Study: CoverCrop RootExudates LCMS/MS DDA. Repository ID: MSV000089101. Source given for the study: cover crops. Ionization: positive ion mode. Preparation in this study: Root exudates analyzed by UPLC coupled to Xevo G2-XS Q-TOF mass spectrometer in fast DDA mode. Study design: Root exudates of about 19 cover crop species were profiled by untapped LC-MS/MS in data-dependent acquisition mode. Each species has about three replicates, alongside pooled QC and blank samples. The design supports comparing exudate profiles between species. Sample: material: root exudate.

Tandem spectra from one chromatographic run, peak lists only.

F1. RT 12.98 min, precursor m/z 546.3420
210.189 999
391.292 564
240.131 474
530.496 474
107.086 452
212.193 452
271.061 406
302.952 406
434.365 406
483.382 406

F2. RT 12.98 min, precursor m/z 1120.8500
157.121 999
117.093 666
291.221 333
505.358 333
273.210 322
732.789 279
1039.956 279
215.168 236
292.213 236
175.127 215
821.588 215
1080.793 215
805.760 204
1104.802 204
1116.161 204
157.132 193
331.241 193
553.247 193
762.986 193
832.611 193
1067.512 193

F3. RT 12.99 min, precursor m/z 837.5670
837.574 999
570.116 69
800.487 69
333.228 47
374.301 46
585.171 46
276.160 44
493.860 44
354.847 38
501.271 35
299.127 32
575.190 32
632.379 28
723.091 28

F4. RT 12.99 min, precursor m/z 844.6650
351.105 999
117.096 886
777.569 745
840.503 422
762.951 394
508.318 380
109.101 324
183.206 310
761.279 295
385.371 281
648.955 281
175.128 253
558.437 253

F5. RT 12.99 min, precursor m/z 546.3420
210.184 999
530.499 138
227.207 130
290.136 87
141.160 79
123.117 68
385.081 68
209.110 65
315.148 65
305.133 62
519.109 62
110.093 54
515.386 54
177.105 51
190.926 51
445.148 51
528.392 51

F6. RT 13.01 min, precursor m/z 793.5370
793.546 999
489.013 96
521.388 91
291.213 66
641.951 63
719.485 61
139.913 56
711.947 56
421.120 51
503.118 51
308.225 48
708.494 48
733.567 48
779.271 48
397.191 45
537.559 45
738.233 45

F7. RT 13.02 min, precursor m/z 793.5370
751.987 999
189.116 879
539.130 879
530.715 799
755.413 720

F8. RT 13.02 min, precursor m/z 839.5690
839.567 999
722.491 104
137.109 101
464.207 80
714.990 80
185.175 74
624.927 71
117.094 61
763.435 61
432.675 55
823.732 55

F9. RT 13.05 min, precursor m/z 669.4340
283.288 999
359.974 958
141.073 604
473.502 604
90.063 500
269.026 500
586.908 500
635.430 500
624.175 458
249.113 416
299.154 416
529.211 416
663.997 416
279.088 395
568.209 395
177.110 375
283.255 375
417.158 375
428.099 375
446.012 375

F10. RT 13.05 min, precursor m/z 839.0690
839.063 999
747.470 67
799.532 67
822.671 65
220.193 57
643.258 55
557.697 51
465.190 49
355.066 47
554.225 45
668.662 43
359.353 41
804.536 39
355.261 37
432.064 37
578.580 37
769.581 37
175.133 35

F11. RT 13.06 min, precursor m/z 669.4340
299.279 999
403.175 999
520.568 965
614.372 965
332.221 930
643.702 896
660.309 861
303.122 827
581.435 827
656.922 827
652.462 758
377.259 689
455.365 689
550.502 689
586.862 689
609.479 689
311.300 655
538.335 655
286.965 620
538.983 620
563.370 620
662.829 620

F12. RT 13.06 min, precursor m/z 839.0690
325.266 999
714.864 697
574.377 627
593.556 581
759.468 581
136.097 557
397.330 465
752.891 465
783.310 465
822.409 465
740.494 442
391.017 418
